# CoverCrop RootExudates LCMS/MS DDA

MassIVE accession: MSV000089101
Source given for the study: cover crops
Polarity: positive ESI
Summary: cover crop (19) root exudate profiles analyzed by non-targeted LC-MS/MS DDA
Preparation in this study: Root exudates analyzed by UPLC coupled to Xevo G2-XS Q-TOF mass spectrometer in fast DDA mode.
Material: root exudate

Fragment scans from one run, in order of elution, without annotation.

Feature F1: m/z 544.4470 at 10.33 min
m/z=527.4683, intensity=35
m/z=526.4835, intensity=30
m/z=526.4641, intensity=100
m/z=516.3491, intensity=6
m/z=487.3642, intensity=15
m/z=487.2397, intensity=12
m/z=487.2173, intensity=10
m/z=487.1405, intensity=6
m/z=484.2072, intensity=9
m/z=462.0976, intensity=6
m/z=427.2500, intensity=6
m/z=424.2779, intensity=6
m/z=423.1813, intensity=10
m/z=386.3602, intensity=8
m/z=379.1694, intensity=11
m/z=358.1738, intensity=6
m/z=319.2045, intensity=6
m/z=309.0705, intensity=8
m/z=307.1430, intensity=6
m/z=255.1572, intensity=10
m/z=233.1838, intensity=7
m/z=233.1750, intensity=6
m/z=232.2332, intensity=7
m/z=209.1112, intensity=6
m/z=191.0332, intensity=6
m/z=163.1205, intensity=16
m/z=149.1393, intensity=6
m/z=133.0749, intensity=6

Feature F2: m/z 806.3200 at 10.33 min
m/z=806.3221, intensity=100
m/z=797.3352, intensity=1
m/z=755.3011, intensity=1
m/z=754.2930, intensity=1
m/z=721.2761, intensity=1
m/z=720.7918, intensity=1
m/z=711.2752, intensity=2
m/z=678.0518, intensity=1
m/z=669.2744, intensity=1
m/z=634.2674, intensity=1
m/z=625.2240, intensity=1
m/z=608.2386, intensity=1
m/z=539.2246, intensity=1
m/z=467.9533, intensity=1
m/z=453.2085, intensity=1
m/z=367.1281, intensity=1
m/z=352.0356, intensity=1
m/z=281.0915, intensity=1

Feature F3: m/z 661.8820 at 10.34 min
m/z=634.3654, intensity=35
m/z=620.4251, intensity=38
m/z=618.3412, intensity=43
m/z=617.3163, intensity=30
m/z=601.2869, intensity=40
m/z=595.6974, intensity=100
m/z=575.0890, intensity=37
m/z=573.4087, intensity=31
m/z=553.2154, intensity=35
m/z=544.9053, intensity=35
m/z=526.4563, intensity=28
m/z=523.2529, intensity=93
m/z=521.9738, intensity=52
m/z=498.2211, intensity=30
m/z=483.4112, intensity=93
m/z=461.1870, intensity=36
m/z=365.3289, intensity=31
m/z=335.7929, intensity=46
m/z=332.0385, intensity=51
m/z=323.0870, intensity=31
m/z=287.1202, intensity=38
m/z=287.0781, intensity=46
m/z=273.2135, intensity=28
m/z=256.8229, intensity=44
m/z=223.1307, intensity=60
m/z=191.1218, intensity=28
m/z=152.1044, intensity=35
m/z=149.1045, intensity=37

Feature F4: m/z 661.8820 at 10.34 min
m/z=649.2729, intensity=43
m/z=645.3380, intensity=45
m/z=645.1546, intensity=64
m/z=630.2020, intensity=47
m/z=599.4745, intensity=40
m/z=580.1215, intensity=49
m/z=559.2239, intensity=53
m/z=551.2695, intensity=43
m/z=540.7591, intensity=43
m/z=530.8259, intensity=53
m/z=527.4665, intensity=43
m/z=486.1872, intensity=40
m/z=477.3141, intensity=96
m/z=477.1816, intensity=51
m/z=476.2729, intensity=98
m/z=469.1461, intensity=49
m/z=456.0840, intensity=55
m/z=451.1470, intensity=64
m/z=432.1189, intensity=74
m/z=409.1494, intensity=43
m/z=407.2622, intensity=57
m/z=407.1550, intensity=57
m/z=392.1380, intensity=45
m/z=388.0370, intensity=43
m/z=173.0952, intensity=40
m/z=158.0922, intensity=62
m/z=140.0770, intensity=100
m/z=107.0493, intensity=43

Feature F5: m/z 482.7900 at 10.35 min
m/z=443.2717, intensity=86
m/z=443.2403, intensity=47
m/z=441.2975, intensity=69
m/z=441.2313, intensity=34
m/z=424.3356, intensity=62
m/z=420.1712, intensity=70
m/z=415.2771, intensity=33
m/z=401.2975, intensity=36
m/z=385.1879, intensity=36
m/z=376.2573, intensity=45
m/z=374.2722, intensity=33
m/z=355.1703, intensity=42
m/z=344.2350, intensity=31
m/z=338.1906, intensity=42
m/z=329.8070, intensity=31
m/z=326.0262, intensity=45
m/z=322.1876, intensity=44
m/z=273.1173, intensity=62
m/z=267.1282, intensity=100
m/z=221.0618, intensity=58
m/z=194.0444, intensity=38
m/z=185.0895, intensity=53
m/z=166.0815, intensity=38
m/z=157.0637, intensity=40
m/z=133.0891, intensity=38
m/z=121.1010, intensity=66
m/z=117.0945, intensity=41
m/z=98.9809, intensity=31

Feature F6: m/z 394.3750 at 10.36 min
m/z=387.8627, intensity=6
m/z=353.2506, intensity=5
m/z=353.2215, intensity=4
m/z=353.1878, intensity=6
m/z=353.1621, intensity=5
m/z=313.3445, intensity=4
m/z=313.3254, intensity=27
m/z=312.3247, intensity=100
m/z=295.1591, intensity=8
m/z=294.1529, intensity=5
m/z=269.0504, intensity=5
m/z=259.2044, intensity=4
m/z=255.1098, intensity=6
m/z=250.0196, intensity=4
m/z=226.0702, intensity=5
m/z=218.1271, intensity=6
m/z=207.1039, intensity=4
m/z=201.0978, intensity=6
m/z=172.0773, intensity=7
m/z=169.0173, intensity=4
m/z=142.1648, intensity=4
m/z=140.0688, intensity=5
m/z=137.1334, intensity=6
m/z=133.0896, intensity=9
m/z=126.1348, intensity=14
m/z=109.1006, intensity=4
m/z=103.0368, intensity=5
m/z=95.0890, intensity=4

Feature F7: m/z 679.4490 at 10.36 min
m/z=662.4084, intensity=52
m/z=650.3945, intensity=53
m/z=648.5476, intensity=94
m/z=602.1389, intensity=100
m/z=586.3433, intensity=48
m/z=585.9797, intensity=37
m/z=581.4778, intensity=66
m/z=579.3823, intensity=48
m/z=559.4385, intensity=69
m/z=554.3030, intensity=73
m/z=549.2877, intensity=39
m/z=527.3285, intensity=39
m/z=508.3537, intensity=53
m/z=505.1694, intensity=42
m/z=500.3313, intensity=79
m/z=491.1655, intensity=44
m/z=452.2099, intensity=37
m/z=448.2407, intensity=76
m/z=441.3718, intensity=35
m/z=391.2260, intensity=40
m/z=382.1987, intensity=44
m/z=376.3314, intensity=48
m/z=336.2680, intensity=39
m/z=283.1177, intensity=39
m/z=209.0736, intensity=63
m/z=177.1176, intensity=81
m/z=136.0902, intensity=53
m/z=133.0910, intensity=97

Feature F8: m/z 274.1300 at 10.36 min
m/z=272.0758, intensity=9
m/z=265.8159, intensity=4
m/z=260.1512, intensity=14
m/z=259.1377, intensity=100
m/z=259.1280, intensity=35
m/z=247.1362, intensity=6
m/z=245.1434, intensity=5
m/z=245.1269, intensity=5
m/z=244.1216, intensity=5
m/z=241.1586, intensity=4
m/z=234.1400, intensity=5
m/z=233.1305, intensity=4
m/z=219.1139, intensity=9
m/z=218.0585, intensity=4
m/z=192.0972, intensity=8
m/z=173.1267, intensity=4
m/z=173.0509, intensity=4
m/z=165.0694, intensity=4
m/z=148.0988, intensity=4
m/z=146.0660, intensity=5
m/z=145.0972, intensity=4
m/z=142.0759, intensity=8
m/z=122.1034, intensity=4
m/z=111.0833, intensity=5
m/z=107.0845, intensity=7
m/z=107.0176, intensity=5
m/z=106.9588, intensity=4
m/z=106.0871, intensity=4

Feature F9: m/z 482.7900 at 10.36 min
m/z=468.1884, intensity=45
m/z=467.4054, intensity=79
m/z=443.2485, intensity=45
m/z=443.2171, intensity=64
m/z=441.2349, intensity=62
m/z=424.3274, intensity=100
m/z=401.2146, intensity=51
m/z=385.1778, intensity=62
m/z=370.1496, intensity=83
m/z=358.2257, intensity=72
m/z=320.1606, intensity=45
m/z=319.1582, intensity=62
m/z=301.0413, intensity=49
m/z=290.1429, intensity=70
m/z=277.2472, intensity=57
m/z=220.0644, intensity=57
m/z=211.1870, intensity=43
m/z=181.1475, intensity=45
m/z=177.1149, intensity=57
m/z=174.0954, intensity=62
m/z=169.0226, intensity=83
m/z=155.0640, intensity=64
m/z=133.0836, intensity=53
m/z=127.1105, intensity=70
m/z=114.0531, intensity=49
m/z=112.1167, intensity=49
m/z=100.1140, intensity=43
m/z=83.0854, intensity=47

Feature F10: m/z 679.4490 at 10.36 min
m/z=668.5016, intensity=26
m/z=661.3936, intensity=45
m/z=661.2128, intensity=30
m/z=639.2652, intensity=31
m/z=637.3852, intensity=29
m/z=632.3464, intensity=34
m/z=628.8990, intensity=26
m/z=627.4407, intensity=51
m/z=609.9094, intensity=26
m/z=603.4742, intensity=29
m/z=581.3861, intensity=67
m/z=580.3799, intensity=51
m/z=564.5212, intensity=66
m/z=530.3743, intensity=26
m/z=528.1823, intensity=26
m/z=505.3280, intensity=61
m/z=458.2623, intensity=25
m/z=446.3510, intensity=30
m/z=433.2509, intensity=25
m/z=347.2261, intensity=30
m/z=342.2493, intensity=48
m/z=324.1612, intensity=36
m/z=319.1196, intensity=100
m/z=312.9969, intensity=64
m/z=291.2255, intensity=25
m/z=267.1517, intensity=31
m/z=193.1287, intensity=43
m/z=107.9701, intensity=78

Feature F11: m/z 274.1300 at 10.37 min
m/z=260.1596, intensity=19
m/z=260.1348, intensity=11
m/z=259.1366, intensity=100
m/z=258.1252, intensity=7
m/z=244.1104, intensity=6
m/z=233.1717, intensity=14
m/z=233.1563, intensity=10
m/z=219.1295, intensity=9
m/z=206.0986, intensity=6
m/z=205.0894, intensity=6
m/z=204.0798, intensity=6
m/z=193.0834, intensity=6
m/z=192.0877, intensity=6
m/z=175.0903, intensity=6
m/z=172.9285, intensity=6
m/z=164.9870, intensity=5
m/z=162.0699, intensity=7
m/z=138.8880, intensity=6
m/z=121.0680, intensity=6
m/z=91.0566, intensity=7
m/z=88.0756, intensity=8

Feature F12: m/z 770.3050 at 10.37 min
m/z=770.2938, intensity=100
m/z=756.2095, intensity=10
m/z=731.4902, intensity=12
m/z=719.7993, intensity=7
m/z=718.7978, intensity=12
m/z=718.7740, intensity=10
m/z=705.4197, intensity=13
m/z=702.4293, intensity=7
m/z=679.0810, intensity=7
m/z=678.8600, intensity=10
m/z=648.8419, intensity=7
m/z=641.7722, intensity=11
m/z=641.2611, intensity=8
m/z=640.5286, intensity=9
m/z=632.7745, intensity=12
m/z=632.2533, intensity=7
m/z=618.9828, intensity=7
m/z=568.1151, intensity=9
m/z=543.2295, intensity=8
m/z=521.3283, intensity=8
m/z=453.3328, intensity=8
m/z=453.1862, intensity=17
m/z=369.2196, intensity=16
m/z=301.0766, intensity=7
m/z=298.7648, intensity=9
m/z=281.1015, intensity=7
m/z=177.1065, intensity=8
m/z=161.1170, intensity=8
